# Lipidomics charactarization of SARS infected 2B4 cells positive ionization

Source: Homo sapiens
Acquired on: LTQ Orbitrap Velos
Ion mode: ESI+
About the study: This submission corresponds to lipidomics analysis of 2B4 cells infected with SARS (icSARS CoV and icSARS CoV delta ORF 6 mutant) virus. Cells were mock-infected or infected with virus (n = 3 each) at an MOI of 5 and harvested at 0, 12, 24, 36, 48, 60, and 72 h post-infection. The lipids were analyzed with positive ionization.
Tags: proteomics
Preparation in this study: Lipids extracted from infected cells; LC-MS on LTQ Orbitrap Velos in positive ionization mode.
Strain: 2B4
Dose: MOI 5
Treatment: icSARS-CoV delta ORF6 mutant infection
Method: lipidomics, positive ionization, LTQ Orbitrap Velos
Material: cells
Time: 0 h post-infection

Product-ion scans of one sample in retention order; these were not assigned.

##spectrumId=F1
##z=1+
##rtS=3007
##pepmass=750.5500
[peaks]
184.019;10
185.039;3
266.243;3
359.232;10
361.267;18
364.252;100
365.239;5
366.263;2
387.285;47
390.279;68
392.293;32
609.585;18
707.536;18
732.566;32

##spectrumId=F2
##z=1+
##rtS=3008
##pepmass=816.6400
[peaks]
184.011;100
184.999;22
186.016;6
385.284;2
432.361;8
631.626;11
675.645;3
757.573;8
773.577;2
798.619;3

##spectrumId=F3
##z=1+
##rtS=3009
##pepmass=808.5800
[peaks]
184.011;100
184.899;4
526.430;2
623.530;2
625.539;8
627.608;2
628.684;3
639.589;3
653.684;4
667.693;10
748.556;5
749.560;46
750.581;2
790.498;2

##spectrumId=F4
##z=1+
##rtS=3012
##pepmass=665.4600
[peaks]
346.166;1
402.226;1
403.227;1
440.205;2
441.208;2
495.263;3
496.268;15
497.271;21
551.328;4
552.331;45
553.333;100
608.393;6
609.396;27
665.463;3

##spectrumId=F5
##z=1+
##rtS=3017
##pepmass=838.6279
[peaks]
184.023;100
184.951;5
552.521;2
627.691;1
651.662;1
652.729;2
653.613;88
654.546;3
655.700;2
707.619;1
778.639;10
779.683;5
791.702;2
820.747;1

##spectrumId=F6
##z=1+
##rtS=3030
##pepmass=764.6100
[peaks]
184.028;100
185.024;27
186.026;12
378.269;4
387.315;2
525.480;1
623.546;9
746.603;1

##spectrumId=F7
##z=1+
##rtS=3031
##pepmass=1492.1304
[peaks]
365.011;9
605.575;28
719.442;10
732.690;71
734.668;12
746.718;77
747.678;12
758.679;8
760.740;100
774.710;12
786.740;11
929.768;11
943.754;8
971.728;11

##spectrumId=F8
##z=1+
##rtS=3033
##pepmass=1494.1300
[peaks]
706.577;28
720.697;8
732.679;34
733.633;16
734.628;100
746.673;16
747.643;16
748.716;27
760.590;97
761.677;14
762.699;41
774.658;21
788.709;39
1435.139;9

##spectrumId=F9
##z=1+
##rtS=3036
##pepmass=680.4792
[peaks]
184.080;17
262.236;4
311.275;89
369.393;8
495.501;4
498.461;5
537.578;7
567.472;7
568.463;11
623.428;29
624.452;100
645.580;9
662.489;52
663.570;39

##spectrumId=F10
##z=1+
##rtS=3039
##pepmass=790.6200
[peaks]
184.030;100
185.040;24
186.027;7
385.344;1
406.392;5
506.354;1
605.588;12
649.549;4
772.630;1

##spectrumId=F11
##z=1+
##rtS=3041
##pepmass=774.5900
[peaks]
184.026;100
184.969;9
186.041;2
385.284;6
390.259;13
414.263;1
589.701;1
605.624;4
631.603;3
632.693;4
633.626;34
651.637;1
731.567;14
756.573;2

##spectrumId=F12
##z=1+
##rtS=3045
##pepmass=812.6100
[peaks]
184.007;100
185.001;8
208.012;1
605.551;1
627.572;52
628.550;5
629.585;2
657.662;1
725.486;1
751.522;3
752.594;31
753.585;14
793.718;3
794.675;8

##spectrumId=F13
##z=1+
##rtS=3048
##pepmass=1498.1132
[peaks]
734.691;68
735.644;100
736.558;37
737.791;19
749.619;24
762.695;80
763.677;79
764.746;79
766.030;20
777.889;29
794.757;30
808.718;23
1351.852;22
1439.135;27

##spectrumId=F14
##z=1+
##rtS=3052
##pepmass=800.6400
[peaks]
183.999;100
184.986;19
185.980;4
659.578;5
677.644;2
741.530;2
757.545;19
782.698;2

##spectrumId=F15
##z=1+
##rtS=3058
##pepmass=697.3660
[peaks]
209.196;1
323.314;100
340.022;23
585.577;1
641.532;12
679.684;13
680.379;66

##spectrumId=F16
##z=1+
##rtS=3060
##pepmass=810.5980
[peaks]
184.025;100
185.014;3
524.396;1
526.370;1
625.559;9
627.581;19
629.690;2
630.724;2
655.665;4
669.673;5
750.596;8
751.583;95
752.501;4
792.640;1

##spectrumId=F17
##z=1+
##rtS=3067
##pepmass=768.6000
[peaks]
184.035;24
341.294;1
613.601;2
627.569;100
628.316;4
709.556;7
725.543;12

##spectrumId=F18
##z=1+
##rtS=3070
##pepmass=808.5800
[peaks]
183.982;100
184.835;4
390.366;3
391.276;5
623.603;4
625.529;9
628.611;20
639.614;4
646.655;7
667.594;11
748.639;4
749.556;46
750.493;3
790.502;6

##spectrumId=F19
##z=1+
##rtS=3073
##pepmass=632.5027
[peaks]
265.247;14
291.236;9
293.250;14
341.376;9
347.290;10
391.082;8
447.268;22
502.332;12
503.300;100
558.703;14
559.428;35
577.425;25
614.751;36
615.608;55

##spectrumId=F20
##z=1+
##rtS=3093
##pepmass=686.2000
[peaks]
149.045;38
221.084;38
225.043;35
239.095;21
341.017;39
342.018;22
343.015;45
355.070;39
356.070;21
357.067;42
359.028;88
360.029;45
361.026;100
431.087;30

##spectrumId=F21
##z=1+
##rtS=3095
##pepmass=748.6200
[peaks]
184.036;100
185.025;20
186.022;7
266.261;2
308.313;1
364.266;54
385.277;21
390.269;3
605.620;8
606.628;10
607.598;87
608.546;2
705.542;2
730.539;12

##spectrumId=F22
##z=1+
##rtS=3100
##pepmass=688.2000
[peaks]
149.045;31
221.084;28
225.043;21
227.039;21
287.006;21
343.015;42
357.067;50
358.068;19
359.031;32
360.028;32
361.026;100
362.026;42
363.023;38
431.085;22

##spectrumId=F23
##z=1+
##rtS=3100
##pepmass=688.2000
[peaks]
342.021;6
343.003;16
344.011;6
344.980;8
355.069;6
356.073;6
357.070;19
358.068;9
359.049;11
429.096;14
430.118;24
431.109;100
432.105;57
433.103;89

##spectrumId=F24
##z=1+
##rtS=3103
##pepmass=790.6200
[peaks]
184.036;44
185.045;11
186.033;5
406.357;1
605.596;100
606.309;3
649.578;11
731.572;1
747.554;2

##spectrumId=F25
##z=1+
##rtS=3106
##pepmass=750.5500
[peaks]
184.031;6
266.262;3
359.249;9
361.263;18
364.257;100
365.254;6
366.258;2
386.273;2
387.296;48
390.282;71
392.290;28
609.587;16
707.538;5
732.582;30

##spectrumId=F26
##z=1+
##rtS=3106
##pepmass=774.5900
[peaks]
184.028;100
185.007;10
186.007;3
385.271;6
390.277;15
533.411;1
589.586;2
631.641;1
632.659;2
633.615;17
731.543;13
756.552;3

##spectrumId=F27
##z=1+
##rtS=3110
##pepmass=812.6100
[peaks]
184.005;83
185.017;6
207.924;2
605.562;2
627.570;100
628.628;5
629.560;2
657.590;2
671.686;2
725.609;3
751.572;2
752.565;22
753.577;12
794.684;3

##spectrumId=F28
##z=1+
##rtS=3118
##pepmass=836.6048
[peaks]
184.021;42
184.900;2
551.525;1
565.594;1
651.580;100
652.614;2
653.675;3
681.680;2
738.695;1
776.686;9
777.635;16
778.743;1
818.635;2

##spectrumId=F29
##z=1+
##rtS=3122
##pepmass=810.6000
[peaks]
184.038;100
185.023;4
524.475;2
526.375;1
537.553;1
625.594;8
626.573;2
627.580;14
630.707;1
655.628;8
669.656;13
750.590;12
751.580;70
752.336;3

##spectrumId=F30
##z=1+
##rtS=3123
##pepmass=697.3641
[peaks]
305.266;5
311.256;2
323.291;35
339.983;8
573.544;2
585.456;11
599.532;2
641.490;100
642.225;4
679.446;10
680.339;26

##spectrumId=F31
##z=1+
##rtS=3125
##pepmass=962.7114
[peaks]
603.631;23
653.694;24
681.271;30
691.950;25
724.651;21
744.675;26
782.817;20
810.633;19
815.571;21
826.729;19
857.115;32
927.636;40
944.835;100
945.828;81

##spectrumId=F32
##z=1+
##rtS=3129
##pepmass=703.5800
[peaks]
184.080;100
339.313;10
340.307;13
364.275;50
365.292;45
390.370;2
391.349;2
392.330;2
393.321;2
591.402;1
647.527;5
685.626;29

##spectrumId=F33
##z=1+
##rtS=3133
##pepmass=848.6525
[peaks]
184.024;100
185.063;2
526.473;3
538.489;2
549.527;5
575.586;3
577.530;3
649.625;2
663.741;6
707.647;65
747.623;3
788.637;13
789.662;7
831.622;2

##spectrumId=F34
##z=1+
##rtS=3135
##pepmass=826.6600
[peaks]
184.005;92
185.010;20
185.981;5
426.455;4
627.580;100
641.620;5
646.732;2
664.641;6
685.653;7
725.585;2
766.646;7
767.658;15
783.587;8
808.721;3

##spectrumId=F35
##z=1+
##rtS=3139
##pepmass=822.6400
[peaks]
184.008;100
185.035;4
510.489;2
523.531;2
549.588;4
551.548;3
554.452;3
577.568;2
637.532;3
639.674;2
681.624;68
762.619;6
763.608;21
804.688;2

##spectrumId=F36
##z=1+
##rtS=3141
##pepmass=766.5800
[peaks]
184.025;49
361.277;7
378.285;8
389.329;3
392.336;1
406.315;28
526.361;5
625.572;100
626.407;2
642.654;1
707.534;12
723.556;3
748.603;7
749.622;2

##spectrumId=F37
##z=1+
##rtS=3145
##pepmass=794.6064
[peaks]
184.017;79
184.900;3
390.338;3
406.314;2
526.359;2
611.565;2
614.627;18
616.724;2
632.631;8
639.701;5
653.604;100
735.575;82
736.594;2
776.642;2

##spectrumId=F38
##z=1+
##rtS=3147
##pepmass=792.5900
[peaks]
183.979;49
184.962;3
186.088;2
387.327;5
406.287;11
432.293;2
552.372;2
605.574;3
606.573;4
607.575;25
651.557;100
733.539;6
749.595;2
774.605;5

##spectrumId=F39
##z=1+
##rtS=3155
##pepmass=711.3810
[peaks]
292.351;2
319.376;21
337.333;100
339.957;22
475.331;2
564.672;1
565.690;3
575.534;3
586.618;2
587.642;2
613.598;2
655.624;12
693.503;13
694.384;59

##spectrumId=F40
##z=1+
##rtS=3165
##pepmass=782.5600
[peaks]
184.033;23
389.330;4
390.331;8
391.322;4
392.313;12
393.298;18
394.307;9
599.531;6
627.591;2
641.617;100
642.356;5
723.530;37
724.520;1
764.662;5

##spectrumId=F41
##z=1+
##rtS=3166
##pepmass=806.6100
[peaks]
184.023;18
361.281;7
385.286;5
386.277;9
387.269;6
392.316;100
415.353;50
418.315;10
420.344;20
421.342;31
422.341;17
446.355;44
665.651;16
788.660;29

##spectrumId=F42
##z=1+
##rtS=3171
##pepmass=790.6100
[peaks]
184.031;67
185.011;14
186.021;5
406.286;1
605.590;100
649.557;14
731.539;3
747.554;3
772.590;1

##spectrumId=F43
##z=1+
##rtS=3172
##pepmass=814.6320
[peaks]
184.042;100
185.002;7
628.636;1
629.585;21
673.657;1
754.590;2
755.566;3
771.614;1
795.756;7
796.733;10

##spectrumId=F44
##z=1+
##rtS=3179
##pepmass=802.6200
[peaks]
184.018;100
185.024;12
186.023;2
414.335;1
418.385;1
603.544;3
617.591;2
640.715;2
661.612;3
679.651;1
743.553;1
759.637;12
784.685;2

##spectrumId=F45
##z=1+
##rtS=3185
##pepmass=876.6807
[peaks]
184.024;100
564.467;3
575.537;2
577.571;27
603.672;12
605.734;2
690.674;2
691.764;7
745.772;4
775.803;2
794.701;4
808.838;2
858.689;2
859.892;4

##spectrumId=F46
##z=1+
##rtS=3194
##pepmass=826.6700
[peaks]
184.023;100
184.962;10
186.045;2
627.582;49
628.514;1
641.599;2
646.778;1
684.802;1
685.648;8
725.638;1
766.651;3
767.569;5
783.615;4
808.726;7

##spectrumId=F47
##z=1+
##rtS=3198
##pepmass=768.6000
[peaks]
184.021;24
341.306;1
363.355;1
377.306;6
378.297;3
391.367;1
392.310;15
406.320;4
627.577;100
628.278;4
709.586;11
725.561;3
750.606;3

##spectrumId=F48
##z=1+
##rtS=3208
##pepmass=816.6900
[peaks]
184.017;100
185.010;17
186.019;10
631.616;5
757.640;4
797.746;10
798.725;10

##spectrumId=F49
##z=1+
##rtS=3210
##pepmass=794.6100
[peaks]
183.991;100
184.980;2
378.309;9
389.249;4
406.277;10
417.332;4
523.606;2
526.313;2
614.659;2
639.700;2
653.572;95
654.286;3
735.564;36
776.660;4

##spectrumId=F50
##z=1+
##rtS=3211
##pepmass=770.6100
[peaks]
184.037;58
184.981;2
396.421;3
504.436;2
565.606;3
627.588;2
628.629;3
629.607;62
710.776;2
711.577;100
712.274;3
727.544;3
752.886;3
753.605;6

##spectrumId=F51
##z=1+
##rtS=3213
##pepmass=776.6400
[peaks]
184.024;100
185.022;23
186.018;7
385.271;4
390.341;2
392.300;10
511.528;1
652.655;19
733.602;1
758.567;2

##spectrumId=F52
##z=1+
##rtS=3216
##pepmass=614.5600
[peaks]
95.085;15
160.830;8
250.249;9
262.254;7
264.268;100
265.272;71
266.273;12
306.780;7
391.380;7
413.937;6
522.250;7
596.037;6

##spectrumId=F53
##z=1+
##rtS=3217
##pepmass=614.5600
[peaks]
264.223;23
265.216;15
313.233;22
314.248;38
315.235;19
327.330;5
328.300;5
339.252;17
340.270;31
341.259;27
357.067;5
579.578;88
596.431;19
597.531;100

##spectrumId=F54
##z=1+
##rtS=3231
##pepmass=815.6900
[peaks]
184.029;100
185.045;21
186.091;7
630.680;5
756.714;1
757.661;2
796.736;4
797.744;24

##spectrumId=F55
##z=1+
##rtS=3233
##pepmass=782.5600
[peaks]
184.040;9
264.241;4
390.298;4
420.344;7
421.323;10
422.357;6
590.639;5
602.620;100
603.255;4
604.629;11
620.624;40
641.629;12
723.536;16
764.651;5

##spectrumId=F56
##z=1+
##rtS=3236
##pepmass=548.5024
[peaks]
264.227;2
419.361;7
461.044;3
473.988;1
475.382;100
530.576;19
531.472;26
532.318;2
539.984;5

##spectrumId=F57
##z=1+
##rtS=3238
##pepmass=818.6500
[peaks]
184.021;100
185.004;17
186.006;4
547.475;1
633.620;15
677.603;4
758.691;2
759.574;9
775.597;2
800.774;2

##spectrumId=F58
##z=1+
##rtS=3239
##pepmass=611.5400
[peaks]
225.160;29
263.238;16
281.177;73
295.199;98
307.336;25
313.224;27
351.282;17
355.017;84
356.037;100
357.036;45
369.257;74
371.214;28
555.400;28
593.544;26

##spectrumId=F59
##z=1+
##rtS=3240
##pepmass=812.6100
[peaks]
184.012;58
184.970;4
208.007;3
341.320;2
605.679;3
627.580;100
628.520;4
629.621;3
671.666;9
725.531;4
751.663;2
752.597;16
753.587;21
794.737;4

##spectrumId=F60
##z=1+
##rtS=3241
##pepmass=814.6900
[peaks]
184.018;100
185.003;10
629.595;7
755.639;1
795.736;6
796.709;21

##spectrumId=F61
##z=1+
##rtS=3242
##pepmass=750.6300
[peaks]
104.107;1
125.000;1
184.073;100
185.077;25
186.077;11

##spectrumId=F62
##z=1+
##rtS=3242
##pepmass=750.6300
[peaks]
184.012;100
185.009;29
186.007;12
359.302;5
361.254;10
364.241;59
365.229;3
387.270;26
390.257;40
392.270;17
609.565;8
626.669;6
707.552;3
732.560;19

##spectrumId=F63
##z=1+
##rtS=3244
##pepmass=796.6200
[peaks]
183.989;76
184.942;5
523.473;2
591.610;2
613.564;4
615.658;2
616.631;8
634.654;3
655.594;59
736.621;8
737.579;100
738.688;2
753.544;1
778.591;2

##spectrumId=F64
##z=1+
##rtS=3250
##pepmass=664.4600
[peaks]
184.073;3
225.963;1
439.202;9
440.207;15
495.265;41
496.268;100
551.328;13
552.331;60
607.387;1
608.393;17
664.455;4

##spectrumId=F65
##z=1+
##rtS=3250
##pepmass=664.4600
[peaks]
551.378;4
552.378;15
607.458;12
608.423;100
609.058;4
629.576;3
646.673;2
647.603;3

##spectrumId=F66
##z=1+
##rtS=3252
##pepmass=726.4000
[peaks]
334.334;25
339.968;21
340.993;8
351.353;33
352.362;100
363.286;14
364.267;45
365.275;15
366.257;9
585.548;11
666.529;9
683.563;10
708.758;27
709.433;64

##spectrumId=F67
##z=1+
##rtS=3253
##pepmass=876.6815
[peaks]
184.004;100
184.880;2
575.590;3
577.535;37
603.630;15
605.624;3
690.785;2
691.744;8
735.747;19
745.708;4
794.611;3
817.698;2
858.628;3
859.846;7

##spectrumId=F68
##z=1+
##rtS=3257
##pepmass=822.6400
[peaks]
184.023;100
184.956;6
523.473;4
549.512;6
551.618;6
577.550;4
637.566;5
639.620;4
642.695;4
681.637;57
762.757;5
763.616;48
779.597;20
804.520;4

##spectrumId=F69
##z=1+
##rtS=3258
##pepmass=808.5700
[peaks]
184.049;16
262.235;3
384.386;2
420.367;4
421.358;5
446.379;3
616.683;6
628.662;100
629.370;4
630.686;12
646.691;42
667.645;58
749.594;13
790.699;4

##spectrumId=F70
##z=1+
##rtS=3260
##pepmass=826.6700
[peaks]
184.020;100
185.016;9
186.073;2
341.388;1
627.569;56
628.304;2
641.641;2
646.751;2
685.671;24
725.624;1
766.589;3
767.574;8
783.671;2
808.734;9

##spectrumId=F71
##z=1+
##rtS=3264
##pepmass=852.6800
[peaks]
184.025;100
185.003;11
551.562;4
578.583;3
579.557;7
653.599;16
709.735;4
710.705;11
711.695;60
792.672;5
793.698;5
834.676;3
835.620;4
852.685;14

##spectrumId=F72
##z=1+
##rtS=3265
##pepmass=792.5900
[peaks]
184.019;71
184.983;7
185.985;3
264.228;33
406.305;3
600.662;4
605.645;4
606.605;7
607.606;34
612.641;71
614.670;10
630.657;21
651.584;100
733.575;6

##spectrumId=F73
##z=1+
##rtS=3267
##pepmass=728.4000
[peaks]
334.333;21
337.304;15
339.300;24
341.987;17
351.363;32
352.369;94
353.402;30
354.383;19
390.269;100
392.293;48
669.558;16
685.556;9
710.611;35
711.410;94

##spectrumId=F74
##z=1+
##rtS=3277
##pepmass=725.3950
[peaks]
237.220;1
333.302;25
339.984;21
351.330;100
364.334;2
706.631;1
708.302;53

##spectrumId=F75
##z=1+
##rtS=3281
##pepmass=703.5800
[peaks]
184.019;100
339.283;9
340.270;10
364.267;39
365.279;35
390.292;2
391.373;2
392.286;1
393.418;1
605.522;1
685.608;26
686.676;1

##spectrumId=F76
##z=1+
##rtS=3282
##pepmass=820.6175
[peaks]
184.033;100
185.020;8
186.022;3
361.270;11
434.496;3
460.349;68
461.050;3
549.533;11
635.713;8
679.633;19
760.738;4
761.608;17
802.674;12
803.741;2

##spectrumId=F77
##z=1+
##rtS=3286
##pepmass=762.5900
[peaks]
184.038;100
184.998;21
186.040;7
378.304;1
498.320;1
577.566;12

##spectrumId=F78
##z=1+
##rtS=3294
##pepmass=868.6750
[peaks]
183.990;100
185.049;3
604.590;2
606.695;2
683.670;12
781.589;3
782.666;2
783.701;14
809.689;4
812.639;2
825.639;2
850.590;6
851.505;3
860.284;2

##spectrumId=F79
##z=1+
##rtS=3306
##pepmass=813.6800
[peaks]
184.071;100
627.589;2
628.601;13
651.678;2
753.609;6
754.610;4
795.758;21

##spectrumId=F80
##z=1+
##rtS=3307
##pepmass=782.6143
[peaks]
95.086;3
109.101;2
121.101;2
146.982;12
184.073;100
264.268;4
294.315;3
322.347;2
363.289;20
391.320;26
392.292;6
420.323;5
577.519;6
599.501;10

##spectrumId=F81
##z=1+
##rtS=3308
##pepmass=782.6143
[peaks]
184.022;30
363.297;20
391.333;37
392.302;100
393.311;4
420.321;76
421.337;4
599.570;15
602.623;10
620.648;4
641.617;28
723.531;81
724.175;4
764.672;24

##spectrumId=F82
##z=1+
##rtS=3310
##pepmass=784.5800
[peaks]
184.002;100
391.298;5
392.290;20
393.283;23
394.278;10
420.315;9
421.308;14
422.317;7
603.619;5
622.713;7
643.637;34
724.535;33
725.528;33
766.651;16

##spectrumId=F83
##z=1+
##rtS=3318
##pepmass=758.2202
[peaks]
149.045;45
167.055;17
184.073;100
221.084;27
225.043;24
239.095;18
281.051;55
285.009;13
299.061;91
341.017;29
344.976;20
355.070;32
359.028;66
415.036;36

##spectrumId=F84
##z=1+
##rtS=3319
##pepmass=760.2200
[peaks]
184.025;100
184.836;3
281.029;20
282.008;8
283.009;11
340.981;3
343.052;3
355.050;2
429.088;6
430.113;6
431.084;11
503.099;9
504.160;10
505.110;21

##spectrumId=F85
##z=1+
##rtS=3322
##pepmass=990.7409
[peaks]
406.320;21
490.306;22
579.626;23
629.537;22
631.612;23
790.951;42
854.751;48
889.583;24
908.590;31
930.836;32
954.929;29
968.081;26
972.584;100
973.273;47

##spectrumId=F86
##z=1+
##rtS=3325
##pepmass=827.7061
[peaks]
184.026;100
184.938;6
627.574;2
628.578;15
684.679;3
685.663;4
686.664;29
767.700;1
768.673;2
809.732;17

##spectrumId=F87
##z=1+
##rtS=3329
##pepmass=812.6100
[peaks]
184.029;49
627.599;100
628.585;4
629.609;5
630.684;4
631.685;21
632.691;13
649.715;11
650.692;67
671.653;4
725.535;5
752.624;23
753.598;39
794.746;4

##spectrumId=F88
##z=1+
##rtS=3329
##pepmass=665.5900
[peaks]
184.073;7
364.193;2
385.147;2
439.204;5
440.206;19
441.208;14
446.815;2
495.265;12
496.268;69
497.271;100
552.330;23
553.333;51
608.391;3
609.398;11

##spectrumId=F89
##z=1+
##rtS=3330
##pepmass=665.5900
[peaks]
290.205;1
341.306;4
342.327;4
363.296;2
364.361;4
552.391;7
553.382;12
608.470;23
609.429;100
610.035;4
630.596;10
647.641;5
648.606;29

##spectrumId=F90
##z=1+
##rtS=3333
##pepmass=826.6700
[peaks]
184.014;84
185.031;3
538.543;1
627.574;44
641.670;2
683.667;5
684.705;15
685.641;100
686.382;4
725.623;2
766.704;2
767.588;4
783.730;1
808.689;2

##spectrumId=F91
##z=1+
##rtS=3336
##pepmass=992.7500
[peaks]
573.255;13
607.580;14
635.558;32
636.365;13
649.758;17
663.771;17
805.669;13
809.772;20
812.771;17
856.684;36
863.764;15
956.936;13
974.813;100
975.987;23
